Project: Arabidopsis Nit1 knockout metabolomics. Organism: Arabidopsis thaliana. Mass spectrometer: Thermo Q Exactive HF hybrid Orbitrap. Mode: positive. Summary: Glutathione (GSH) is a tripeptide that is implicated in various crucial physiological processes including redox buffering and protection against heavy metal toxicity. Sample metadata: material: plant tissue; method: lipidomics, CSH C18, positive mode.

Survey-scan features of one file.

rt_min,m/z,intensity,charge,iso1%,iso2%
0.45,173.0577,1.2e6,-,-,-
0.45,137.0963,1.1e6,-,-,-
0.45,427.1367,1.1e6,-,-,-
0.45,193.1260,1.1e6,-,-,-
0.45,538.1329,1.1e6,-,-,-
0.45,203.1103,1.0e6,-,-,-
0.45,319.1154,9.9e5,-,-,-
0.45,226.0842,9.8e5,-,-,-
0.45,380.1920,9.5e5,-,-,-
0.45,387.1421,8.7e5,-,-,-
0.45,439.1368,8.6e5,-,-,-
0.45,610.2135,8.5e5,1,35,-
0.45,371.1466,7.6e5,-,-,-
0.45,157.0836,7.6e5,-,-,-
0.45,210.0893,7.4e5,-,-,-
0.45,365.1710,7.3e5,-,-,-
0.45,305.1500,7.2e5,-,-,-
0.45,210.0621,7.0e5,-,-,-
0.45,149.0963,6.9e5,-,-,-
0.45,302.1238,6.7e5,-,-,-
0.45,162.0551,6.7e5,-,-,-
0.45,503.3217,6.6e5,-,-,-
0.45,237.1123,6.5e5,-,-,-
0.45,406.2441,6.5e5,-,-,-
0.45,323.1240,6.5e5,-,-,-
0.45,378.0950,6.4e5,-,-,-
0.45,180.0690,6.4e5,-,-,-
0.45,180.1020,6.3e5,-,-,-
0.45,369.1908,6.3e5,-,-,-
0.45,189.1275,6.3e5,-,-,-
0.45,321.1453,6.0e5,-,-,-
0.45,163.1118,5.6e5,-,-,-
0.45,401.1215,5.4e5,-,-,-
0.45,323.2582,5.3e5,-,-,-
0.45,397.1262,5.3e5,-,-,-
0.45,418.2075,5.3e5,-,-,-
0.45,135.1017,5.1e5,-,-,-
0.45,145.0525,4.9e5,-,-,-
0.45,373.1159,4.8e5,-,-,-
0.46,464.2130,4.0e6,1,23,-
0.46,133.0761,2.8e6,-,-,-
0.46,172.1333,2.7e6,-,-,-
0.46,432.2594,1.5e6,-,-,-
0.46,195.0622,1.5e6,-,-,-
0.46,221.1210,1.5e6,-,-,-
0.46,152.1282,8.9e5,-,-,-
0.46,210.1702,8.2e5,-,-,-
0.46,191.1104,7.5e5,-,-,-
0.46,270.2178,7.3e5,-,-,-
0.46,183.1017,6.5e5,-,-,-
0.46,257.1022,6.4e5,-,-,-
0.46,238.2015,6.1e5,-,-,-
0.46,285.1102,5.8e5,-,-,-
0.47,215.9916,4.5e6,-,-,-
0.47,193.1437,3.9e6,1,18,-
0.47,240.0821,3.4e6,1,16,-
0.47,353.1347,3.4e6,-,-,-
0.47,259.1080,2.1e6,-,-,-
0.47,409.1836,2.1e6,1,20,-
0.47,191.0816,2.0e6,-,-,-
0.47,235.1807,1.4e6,-,-,-
0.47,279.0632,1.3e6,-,-,-
0.47,543.3149,1.2e6,-,-,-
0.47,297.0640,1.2e6,-,-,-
0.47,201.0662,1.1e6,-,-,-
0.47,198.1490,1.1e6,-,-,-
0.47,813.2583,1.1e6,-,-,-
0.47,138.1279,9.8e5,-,-,-
0.47,216.1597,7.1e5,-,-,-
0.47,166.0158,7.1e5,-,-,-
0.47,224.1080,6.6e5,-,-,-
0.47,186.1490,6.4e5,-,-,-
0.47,217.9882,4.8e5,-,-,-
0.47,179.0349,4.3e6,-,-,-
0.47,247.1841,3.4e6,1,14,-
0.47,258.1339,2.4e6,-,-,-
0.47,289.2311,1.5e6,-,-,-
0.47,286.1652,1.0e6,-,-,-
0.47,200.0178,8.2e5,-,-,-
0.47,144.0479,8.1e5,-,-,-
0.47,200.1283,6.6e5,-,-,-
0.47,273.1237,6.5e5,-,-,-
0.47,182.0272,6.0e5,-,-,-
0.47,265.1407,5.0e5,-,-,-
0.48,149.1175,3.1e6,-,-,-
0.48,159.0654,2.7e6,-,-,-
0.48,205.0974,2.0e6,-,-,-
0.48,212.0921,2.0e6,-,-,-
0.48,257.0425,1.5e6,-,-,-
0.48,235.1478,7.9e5,-,-,-
0.48,214.1440,6.3e5,-,-,-
0.48,167.1069,5.7e5,-,-,-
0.48,242.1754,4.8e6,1,17,-
0.48,237.1093,4.0e6,-,-,-
0.48,128.0530,3.1e6,-,-,-
0.48,212.1649,2.8e6,-,-,-
0.48,239.1281,2.7e6,-,-,-
0.48,217.1073,2.6e6,-,-,-
0.48,230.1754,2.4e6,-,-,-
0.48,251.1855,1.8e6,-,-,-
0.48,284.1858,1.5e6,-,-,-
0.48,179.1067,1.4e6,-,-,-
0.48,193.0503,9.9e5,-,-,-
0.48,256.1546,9.7e5,-,-,-
0.48,277.0842,9.5e5,-,-,-
0.48,275.2334,8.9e5,-,-,-
0.48,234.1339,8.5e5,-,-,-
0.48,235.0734,7.1e5,-,-,-
0.48,133.0683,6.8e5,-,-,-
0.48,214.0339,5.0e5,-,-,-
0.48,239.1051,4.9e5,-,-,-
0.49,209.2015,4.1e6,1,14,-
0.49,200.1648,2.0e6,-,-,-
0.49,447.1768,7.2e5,-,-,-
0.50,261.2540,1.3e6,-,-,-
0.51,282.1470,2.5e6,1,11,-
0.51,207.1593,2.2e6,1,12,-
0.51,181.1225,1.2e6,-,-,-
0.51,168.1021,1.1e6,-,-,-
0.51,214.0993,9.5e5,-,-,-
0.51,224.1859,6.8e5,-,-,-
0.51,236.1318,5.7e5,-,-,-
0.51,183.0783,5.7e5,-,-,-
0.51,180.1749,5.1e5,-,-,-
0.51,163.1330,4.6e6,1,10,-
0.51,266.1729,1.9e6,1,17,-
0.51,251.1250,1.5e6,-,-,-
0.51,154.1228,8.4e5,-,-,-
0.51,180.1597,6.5e5,-,-,-
0.51,246.1703,6.1e5,-,-,-
0.51,211.1333,4.9e5,-,-,-
0.52,227.1280,1.5e6,1,12,-
0.52,214.1799,1.2e6,-,-,-
0.52,282.2044,4.9e5,-,-,-
0.53,230.2118,2.7e6,-,-,-
0.53,237.1486,5.4e5,-,-,-
0.53,257.1288,5.3e5,-,-,-
0.53,158.0966,2.1e6,-,-,-
0.53,214.0802,8.7e5,-,-,-
0.53,130.0653,7.3e5,-,-,-
0.54,265.1406,5.0e6,1,11,8
0.54,225.1963,1.7e6,1,10,-
0.54,214.1020,1.1e6,-,-,-
0.54,307.1877,8.7e5,-,-,-
0.54,156.0844,8.6e5,-,-,-
0.54,258.0388,7.4e5,-,-,-
0.54,242.0647,7.1e5,-,-,-
0.54,261.1337,6.2e5,-,-,-
0.55,665.4059,1.0e6,1,54,-
0.55,256.1700,8.2e5,-,-,-
0.55,291.0800,6.2e5,-,-,-
0.55,258.2069,5.5e5,-,-,-
0.56,223.0539,9.9e5,-,-,-
0.56,292.2638,7.5e5,-,-,-
0.57,266.1520,3.7e6,1,14,7
0.57,211.1696,1.6e6,1,10,-
0.57,193.1589,1.4e6,1,15,-
0.57,173.1651,1.4e6,-,-,-
0.57,175.1483,8.6e5,1,7,-
0.57,187.1265,1.6e6,-,-,-
0.58,321.2032,4.3e6,1,13,8
0.58,467.1894,2.8e6,-,-,-
0.58,340.2486,1.4e6,1,21,-
0.58,278.1358,1.0e6,-,-,-
0.58,335.2190,9.6e5,-,-,-
0.58,201.0484,9.2e5,-,-,-
0.59,256.0803,5.1e6,1,10,-
0.59,337.1986,5.1e6,1,14,-
0.59,272.0543,3.6e6,-,-,-
0.59,170.1000,3.1e6,-,-,-
0.59,244.1911,1.1e6,-,-,-
0.59,345.2041,8.1e5,-,-,-
0.59,238.0898,6.6e5,-,-,-
0.59,323.2217,5.5e5,-,-,-
0.59,361.1777,5.5e5,-,-,-
0.59,279.0937,4.4e6,1,17,-
0.59,237.0694,1.7e6,-,-,-
0.59,291.1957,1.5e6,1,20,-
0.59,404.2072,6.4e5,-,-,-
0.60,181.1224,1.9e6,1,8,-
0.60,272.2224,1.4e6,-,-,-
0.60,228.2327,5.7e5,-,-,-
0.61,192.1385,6.5e5,-,-,-
0.61,272.1859,5.5e5,-,-,-
0.61,300.2171,4.9e5,-,-,-
0.62,255.1593,7.1e5,-,-,-
0.62,229.0685,6.3e5,-,-,-
0.63,415.2118,1.0e6,-,-,-
0.63,460.2698,1.0e6,-,-,-
0.63,432.2382,5.3e5,-,-,-
0.64,160.0758,1.3e6,1,8,-
0.64,248.1141,8.6e5,-,-,-
0.64,446.3116,5.1e5,-,-,-
0.65,345.2039,1.8e6,1,19,-
0.65,361.1778,1.3e6,1,21,-
0.65,305.2113,1.2e6,1,20,-
0.65,329.0054,8.1e5,-,-,-
0.65,323.2219,7.8e5,-,-,-
0.65,327.0083,7.5e5,-,-,-
0.66,275.2008,2.8e6,1,21,7
